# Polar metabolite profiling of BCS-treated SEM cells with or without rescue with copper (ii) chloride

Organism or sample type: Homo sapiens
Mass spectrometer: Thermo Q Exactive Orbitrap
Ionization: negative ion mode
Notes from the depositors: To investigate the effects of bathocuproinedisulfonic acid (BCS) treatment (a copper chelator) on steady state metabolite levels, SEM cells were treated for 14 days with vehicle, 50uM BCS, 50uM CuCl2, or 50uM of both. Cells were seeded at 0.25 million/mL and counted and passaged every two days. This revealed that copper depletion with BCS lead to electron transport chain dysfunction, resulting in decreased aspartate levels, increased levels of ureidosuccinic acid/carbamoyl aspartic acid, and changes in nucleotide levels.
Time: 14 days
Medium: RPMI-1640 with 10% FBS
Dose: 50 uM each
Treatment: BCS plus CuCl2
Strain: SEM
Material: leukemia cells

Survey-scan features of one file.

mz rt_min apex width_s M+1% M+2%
101.061 0.19 4.5e5 18 - -
137.941 0.28 1.1e6 95 - -
184.938 0.54 1.7e5 94 - -
139.938 0.70 1.6e5 89 - -
91.022 0.89 1.9e6 41 - -
166.054 0.89 1.8e6 93 - -
121.029 0.89 1.2e6 6 - -
101.061 0.89 4.7e5 80 - -
87.045 1.13 4.8e5 26 - -
91.022 1.20 1.8e6 9 - -
81.046 1.28 5.6e5 74 6 -
865.510 1.69 4.5e5 8 59 -
819.523 1.69 4.4e5 6 55 -
821.536 1.69 2.3e5 6 - -
675.284 1.69 1.3e5 5 31 -
657.308 1.69 1.1e5 6 - -
273.127 1.69 1.1e5 6 17 -
534.302 1.71 4.4e5 8 - -
619.219 1.71 1.6e5 5 45 -
484.306 1.71 1.7e6 7 25 4
747.521 1.71 1.3e6 7 - -
464.247 1.71 4.9e5 8 25 -
773.539 1.71 2.9e5 8 - -
465.305 1.71 2.9e5 6 32 -
647.250 1.71 2.1e5 5 - -
409.263 1.71 1.5e5 3 - -
595.388 1.71 1.3e5 5 - -
594.381 1.71 1.1e5 6 - -
422.237 1.73 1.3e5 4 - -
883.541 1.74 1.8e6 7 54 -
339.200 1.74 1.8e6 7 24 -
911.570 1.74 7.8e5 6 55 -
909.555 1.74 7.6e5 6 - -
775.555 1.74 6.7e5 9 - -
810.534 1.74 5.6e5 6 - -
913.585 1.74 5.3e5 6 - -
857.525 1.74 4.2e5 6 57 -
859.541 1.74 3.5e5 4 - -
98.398 1.74 3.5e5 6 - -
311.296 1.74 2.1e5 3 - -
626.274 1.76 7.2e5 6 37 -
298.943 1.76 1.9e6 5 - -
284.259 1.76 1.8e6 7 29 -
863.572 1.76 1.8e6 9 - -
861.557 1.76 1.5e6 7 50 -
786.535 1.76 1.4e6 7 40 -
760.519 1.76 1.2e6 7 38 -
812.550 1.76 1.1e6 7 36 -
473.282 1.76 4.5e5 8 - -
344.979 1.76 4.5e5 4 - -
456.275 1.76 2.8e5 7 - -
87.619 1.76 2.7e5 7 - -
881.525 1.76 2.4e5 6 - -
265.148 1.78 7.9e5 6 - -
268.983 1.78 5.5e5 4 - -
766.545 1.79 1.5e6 13 54 -
312.291 1.79 1.4e6 8 - -
735.175 1.79 9.2e5 6 - -
764.530 1.79 8.9e5 9 75 -
748.531 1.79 7.8e5 10 - -
722.517 1.79 7.4e5 12 - -
750.550 1.79 7.2e5 26 - -
282.280 1.79 6.3e5 6 - -
328.286 1.79 6.0e5 6 - -
751.553 1.79 5.9e5 6 - -
434.309 1.79 5.2e5 9 - -
270.252 1.79 5.0e5 3 - -
269.248 1.81 1.0e6 10 - -
506.978 1.81 4.5e5 13 - -
94.114 1.81 1.7e6 6 - -
281.249 1.81 1.5e6 10 - -
151.981 1.81 9.8e5 12 - -
289.980 1.81 9.2e5 6 - -
122.991 1.81 8.0e5 13 - -
746.517 1.81 7.2e5 7 - -
94.226 1.81 6.6e5 6 - -
277.990 1.81 6.3e5 8 - -
393.770 1.81 6.1e5 7 - -
279.233 1.81 3.0e5 4 - -
257.990 1.83 6.0e5 13 - -
225.010 1.83 4.7e5 9 - -
486.941 1.83 4.6e5 10 - -
265.029 1.84 1.9e6 9 - -
259.985 1.84 1.8e6 13 - -
227.202 1.84 1.4e6 9 - -
447.135 1.84 1.3e6 9 30 -
123.999 1.84 1.3e6 12 - -
818.560 1.84 1.1e6 19 - -
105.751 1.84 1.0e6 12 - -
179.017 1.84 9.6e5 10 - -
878.978 1.84 7.5e5 10 - -
485.992 1.84 6.9e5 9 - -
313.294 1.84 5.3e5 8 - -
108.003 1.84 4.9e5 10 - -
289.024 1.84 4.7e5 7 - -
288.016 1.84 3.7e5 7 - -
383.008 1.85 9.2e5 10 - -
337.013 1.85 8.7e5 9 - -
420.034 1.85 7.8e5 11 - -
241.217 1.85 7.4e5 9 - -
309.985 1.85 5.1e5 11 - -
336.327 1.85 3.4e5 6 - -
455.971 1.86 1.9e6 9 - -
185.969 1.86 1.6e6 10 - -
422.958 1.86 1.5e6 12 - -
168.966 1.86 1.3e6 10 - -
290.990 1.86 9.9e5 8 - -
744.558 1.86 9.8e5 35 - -
94.753 1.86 9.5e5 12 - -
334.001 1.86 9.2e5 6 - -
305.019 1.86 8.0e5 10 - -
316.011 1.86 7.2e5 7 - -
239.129 1.86 6.8e5 6 - -
338.107 1.86 6.5e5 7 - -
832.989 1.86 6.4e5 9 - -
363.978 1.86 6.2e5 10 - -
742.542 1.86 6.1e5 22 - -
223.028 1.86 5.6e5 10 - -
181.992 1.86 4.8e5 12 - -
278.983 1.86 4.1e5 13 - -
227.997 1.86 4.1e5 6 - -
426.990 1.88 1.5e6 9 - -
383.000 1.88 9.9e5 10 - -
297.243 1.88 5.4e5 7 - -
212.002 1.88 1.3e6 12 - -
299.202 1.88 1.2e6 7 21 -
423.226 1.88 1.2e6 5 - -
205.160 1.88 1.0e6 10 - -
339.254 1.88 9.6e5 7 - -
819.564 1.88 8.2e5 12 - -
868.577 1.88 8.0e5 10 - -
378.805 1.88 6.9e5 6 - -
844.578 1.88 6.6e5 10 - -
318.998 1.88 6.4e5 8 - -
870.593 1.88 5.9e5 19 - -
275.013 1.88 5.5e5 13 - -
230.995 1.88 4.5e5 9 - -
150.014 1.88 4.5e5 6 - -
321.001 1.88 3.8e5 6 - -
182.028 1.88 3.8e5 9 - -
311.223 1.88 3.2e5 9 - -
199.170 1.91 1.8e6 12 - -
848.609 1.91 1.8e6 34 - -
349.978 1.91 1.4e6 9 - -
366.982 1.91 9.9e5 9 - -
392.028 1.91 4.5e5 4 - -
301.218 1.91 4.4e5 8 - -
223.134 1.91 3.9e5 5 - -
748.534 1.91 3.3e5 15 - -
213.186 1.91 3.0e5 12 - -
315.255 1.91 2.4e5 7 - -
503.972 1.93 5.3e5 10 - -
386.074 1.93 2.9e5 4 - -
313.181 1.93 1.1e6 8 - -
210.041 1.93 1.0e6 10 - -
352.981 1.93 7.6e5 14 - -
239.060 1.93 7.6e5 10 - -
551.958 1.93 7.3e5 11 - -
458.970 1.93 6.9e5 10 - -
552.272 1.93 5.7e5 7 36 -
354.102 1.93 5.3e5 8 - -
767.549 1.93 4.8e5 13 - -
505.187 1.93 4.2e5 9 - -
193.090 1.93 4.0e5 6 - -
309.208 1.93 3.3e5 6 - -
682.016 1.93 3.1e5 5 - -
236.484 1.93 3.0e5 7 - -
271.228 1.93 2.8e5 8 - -
337.203 1.93 2.4e5 6 - -
262.988 1.93 2.3e5 4 - -
307.192 1.93 2.2e5 8 - -
323.187 1.93 1.6e5 11 - -
528.273 1.95 1.2e6 7 27 -
639.901 1.95 8.0e5 12 - -
251.483 1.95 7.0e5 11 21 -
249.150 1.95 4.8e5 12 - -
554.290 1.95 3.8e5 9 - -
277.144 1.95 3.5e5 18 - -
321.207 1.95 3.1e5 9 - -
505.971 1.95 2.6e5 7 - -
526.257 1.95 2.3e5 10 - -
319.192 1.95 2.2e5 10 - -
402.022 1.95 2.0e5 6 - -
185.155 1.96 1.0e6 10 - -
269.139 1.96 9.1e5 8 - -
849.613 1.96 8.9e5 32 31 -
193.008 1.96 8.0e5 7 - -
335.223 1.96 5.2e5 13 - -
233.155 1.96 5.2e5 12 - -
251.165 1.96 3.6e5 13 - -
221.155 1.96 2.6e5 9 - -
338.071 1.96 2.5e5 4 - -
764.529 1.96 2.5e5 12 - -
335.187 1.96 2.2e5 13 - -
579.936 1.96 2.0e5 8 - -
255.114 1.96 1.7e5 10 - -
349.167 1.96 1.6e5 11 - -
325.166 1.96 1.4e5 10 - -
457.976 1.98 3.4e5 9 - -
240.034 1.98 2.8e5 6 - -
